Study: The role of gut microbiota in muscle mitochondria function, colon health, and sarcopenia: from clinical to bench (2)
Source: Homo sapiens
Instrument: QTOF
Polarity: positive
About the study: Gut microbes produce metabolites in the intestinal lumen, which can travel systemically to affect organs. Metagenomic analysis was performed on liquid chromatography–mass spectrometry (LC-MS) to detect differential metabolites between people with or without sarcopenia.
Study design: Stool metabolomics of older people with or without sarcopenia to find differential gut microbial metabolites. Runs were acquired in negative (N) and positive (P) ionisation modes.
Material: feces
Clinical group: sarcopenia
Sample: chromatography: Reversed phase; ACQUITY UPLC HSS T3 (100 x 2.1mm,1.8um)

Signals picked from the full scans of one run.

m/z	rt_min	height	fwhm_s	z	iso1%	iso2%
182.1	2.82	6.1e2	3	-	-	-
201.1	2.82	5.3e2	5	-	-	-
277.2	2.82	4.2e2	4	-	-	-
252.1	2.82	4.2e2	2	-	-	-
79.1	2.82	4.2e2	19	-	-	-
488.3	2.82	4.0e2	7	-	-	-
260.0	2.82	3.6e2	7	-	-	-
214.1	2.83	1.0e3	3	-	-	-
227.1	2.83	4.7e2	10	-	-	-
87.0	2.83	4.1e2	47	-	-	-
430.2	2.83	3.9e2	2	-	-	-
218.2	2.84	8.6e2	3	-	-	-
167.1	2.84	8.3e2	5	-	-	-
260.2	2.84	3.1e2	3	-	-	-
246.2	2.84	2.5e2	3	-	-	-
130.2	2.85	1.4e3	4	-	-	-
358.2	2.85	1.0e3	3	-	-	-
195.1	2.85	8.2e2	26	-	-	-
241.2	2.85	6.5e2	4	-	-	-
244.1	2.85	5.2e2	3	-	-	-
222.0	2.85	4.0e2	2	-	-	-
165.1	2.85	4.0e2	13	-	-	-
363.2	2.86	1.6e3	2	-	-	-
222.6	2.86	1.5e3	4	-	-	-
302.2	2.86	6.0e2	4	-	-	-
91.0	2.86	4.0e2	5	-	-	-
315.1	2.86	3.0e2	3	-	-	-
288.2	2.86	2.7e2	2	-	-	-
177.0	2.86	2.5e2	4	-	-	-
57.0	2.87	3.1e2	4	-	-	-
509.2	2.87	2.8e2	3	-	-	-
247.2	2.87	2.8e2	2	-	-	-
86.1	2.87	8.5e2	5	-	-	-
210.1	2.87	6.6e2	3	-	-	-
269.1	2.87	4.4e2	8	-	-	-
293.2	2.87	3.3e2	2	-	-	-
212.1	2.87	2.9e2	3	-	-	-
130.2	2.88	9.5e2	4	-	-	-
105.0	2.88	6.1e2	78	-	-	-
224.1	2.88	5.7e2	2	-	-	-
89.1	2.88	3.4e2	2	-	-	-
74.9	2.88	3.0e2	7	-	-	-
167.1	2.89	8.1e2	2	-	-	-
111.1	2.89	4.6e2	15	-	-	-
321.2	2.89	3.9e2	2	-	-	-
71.0	2.89	3.2e2	5	-	-	-
479.2	2.90	9.3e2	6	-	-	-
81.1	2.90	6.4e2	18	-	-	-
258.2	2.90	6.1e2	4	-	-	-
91.0	2.90	4.4e2	4	-	-	-
94.0	2.90	4.0e2	36	-	-	-
291.2	2.90	3.2e2	3	-	-	-
335.2	2.91	1.4e3	3	-	-	-
325.1	2.91	1.2e3	4	-	-	-
234.1	2.91	8.9e2	3	-	-	-
296.1	2.91	8.4e2	2	-	-	-
113.0	2.91	4.9e2	7	-	-	-
141.1	2.91	4.6e2	7	-	-	-
297.2	2.91	4.3e2	6	-	-	-
191.0	2.91	3.7e2	19	-	-	-
303.1	2.92	1.3e3	4	1	23	-
153.1	2.92	9.1e2	4	-	-	-
167.1	2.92	8.8e2	2	-	-	-
72.1	2.92	3.3e2	8	-	-	-
234.1	2.92	1.9e3	2	-	-	-
337.2	2.92	1.2e3	3	-	-	-
144.1	2.92	1.1e3	4	-	-	-
541.3	2.92	1.0e3	4	-	-	-
200.2	2.93	1.9e3	2	-	-	-
171.1	2.93	1.3e3	3	-	-	-
169.1	2.93	1.1e3	16	-	-	-
84.0	2.93	1.1e3	2	-	-	-
195.1	2.93	8.2e2	8	-	-	-
217.1	2.93	5.6e2	5	-	-	-
269.1	2.93	5.2e2	4	-	-	-
316.1	2.93	5.1e2	5	-	-	-
144.1	2.93	4.8e2	3	-	-	-
207.1	2.93	4.5e2	3	-	-	-
127.1	2.93	4.3e2	8	-	-	-
85.0	2.93	3.0e2	4	-	-	-
70.1	2.93	3.0e2	9	-	-	-
263.1	2.94	7.6e2	5	-	-	-
331.2	2.94	5.6e2	3	-	-	-
543.2	2.94	4.5e2	2	-	-	-
125.1	2.94	3.8e2	2	-	-	-
616.2	2.94	3.3e2	3	-	-	-
184.1	2.94	3.2e2	3	-	-	-
285.1	2.94	2.8e2	4	-	-	-
313.2	2.94	2.7e2	4	-	-	-
225.1	2.95	8.1e2	13	-	-	-
137.1	2.95	4.1e2	18	-	-	-
123.1	2.95	3.8e2	17	-	-	-
153.1	2.96	9.0e2	3	-	-	-
286.1	2.96	8.2e2	3	-	-	-
81.1	2.96	7.3e2	5	-	-	-
197.1	2.96	5.8e2	5	-	-	-
109.1	2.96	5.5e2	19	-	-	-
146.1	2.96	5.3e2	3	-	-	-
113.0	2.96	4.5e2	4	-	-	-
243.1	2.96	4.2e2	6	-	-	-
198.1	2.96	3.4e2	2	-	-	-
266.2	2.97	1.3e3	3	1	23	-
167.1	2.97	1.0e3	4	-	-	-
641.3	2.97	7.0e2	9	-	-	-
227.1	2.97	6.4e2	5	-	-	-
165.0	2.97	5.1e2	7	-	-	-
169.1	2.97	3.3e2	2	-	-	-
396.2	2.97	1.5e3	3	-	-	-
169.1	2.97	7.9e2	6	-	-	-
183.1	2.97	6.9e2	15	-	-	-
211.1	2.97	6.1e2	7	-	-	-
93.1	2.97	4.4e2	4	-	-	-
225.1	2.98	9.1e2	2	-	-	-
213.1	2.98	8.8e2	21	-	-	-
209.1	2.98	6.6e2	17	-	-	-
165.1	2.98	5.4e2	4	-	-	-
239.1	2.98	4.3e2	2	-	-	-
251.1	2.98	3.8e2	9	-	-	-
241.1	2.98	3.6e2	3	-	-	-
85.1	2.98	3.2e2	3	-	-	-
253.1	2.98	3.1e2	14	-	-	-
148.1	2.99	1.7e3	3	-	-	-
245.2	2.99	1.4e3	2	-	-	-
126.1	2.99	9.4e2	2	-	-	-
267.1	2.99	8.8e2	7	-	-	-
196.1	2.99	6.8e2	2	-	-	-
86.1	2.99	6.6e2	7	-	-	-
72.0	2.99	3.9e2	19	-	-	-
281.1	2.99	3.5e2	8	-	-	-
191.1	2.99	3.5e2	6	-	-	-
321.1	2.99	3.2e2	4	-	-	-
83.1	3.00	3.1e2	4	-	-	-
207.1	3.01	1.4e3	3	-	-	-
110.1	3.02	1.6e3	3	-	-	-
293.1	3.02	1.1e3	11	-	-	-
135.1	3.03	1.6e3	7	-	-	-
347.6	3.03	5.5e2	3	-	-	-
491.7	3.03	4.7e2	5	-	-	-
144.1	3.04	1.5e3	6	-	-	-
78.0	3.04	1.1e3	7	-	-	-
491.2	3.04	7.2e2	5	-	-	-
139.1	3.04	6.1e2	7	-	-	-
228.1	3.04	6.0e2	5	-	-	-
294.1	3.04	5.1e2	7	-	-	-
118.1	3.04	4.4e2	7	-	-	-
499.2	3.04	3.4e2	3	-	-	-
289.1	3.05	1.8e3	7	1	20	-
227.6	3.05	1.4e3	7	-	-	-
131.1	3.05	1.1e3	6	-	-	-
191.6	3.05	8.9e2	7	-	-	-
139.6	3.05	8.7e2	7	-	-	-
172.1	3.05	8.5e2	8	-	-	-
145.1	3.05	8.0e2	4	-	-	-
200.6	3.05	7.8e2	7	-	-	-
510.2	3.05	6.9e2	6	-	-	-
293.6	3.05	4.5e2	6	-	-	-
943.9	3.05	4.3e2	2	-	-	-
296.6	3.05	2.9e2	4	-	-	-
189.1	3.06	1.2e3	8	-	-	-
305.2	3.06	8.8e2	7	-	-	-
498.7	3.06	4.0e2	4	-	-	-
120.1	3.06	3.9e2	4	-	-	-
407.2	3.07	7.0e2	2	-	-	-
495.2	3.07	5.4e2	7	-	-	-
148.1	3.07	5.2e2	9	-	-	-
842.4	3.07	6.2e2	2	-	-	-
219.6	3.07	6.1e2	8	-	-	-
256.1	3.08	1.1e3	9	-	-	-
371.2	3.08	9.4e2	3	-	-	-
277.6	3.08	3.9e2	5	-	-	-
127.0	3.09	1.1e3	3	-	-	-
275.1	3.09	9.2e2	3	-	-	-
231.1	3.09	5.8e2	3	-	-	-
194.1	3.09	3.3e2	3	-	-	-
285.0	3.09	3.2e2	2	-	-	-
203.2	3.11	6.3e2	4	-	-	-
187.1	3.13	9.2e2	54	-	-	-
479.2	3.13	7.9e2	7	-	-	-
247.1	3.13	4.2e2	2	-	-	-
71.0	3.13	3.5e2	4	-	-	-
235.1	3.14	3.8e2	3	-	-	-
387.2	3.15	5.6e2	2	-	-	-
280.2	3.15	3.1e2	3	-	-	-
193.1	3.15	2.6e2	3	-	-	-
183.1	3.16	6.4e2	13	-	-	-
119.1	3.17	7.4e2	11	-	-	-
266.2	3.17	4.9e2	3	-	-	-
377.1	3.17	4.4e2	2	-	-	-
145.1	3.17	3.8e2	5	-	-	-
248.2	3.18	1.4e3	5	-	-	-
342.2	3.18	7.3e2	4	-	-	-
287.1	3.18	2.6e2	3	-	-	-
423.1	3.19	5.2e2	3	-	-	-
71.0	3.19	4.2e2	2	-	-	-
418.2	3.19	3.5e2	2	-	-	-
158.0	3.20	4.3e2	19	-	-	-
655.3	3.21	1.0e3	7	-	-	-
215.1	3.21	5.6e2	5	-	-	-
126.0	3.21	3.5e2	3	-	-	-
81.1	3.21	3.2e2	5	-	-	-
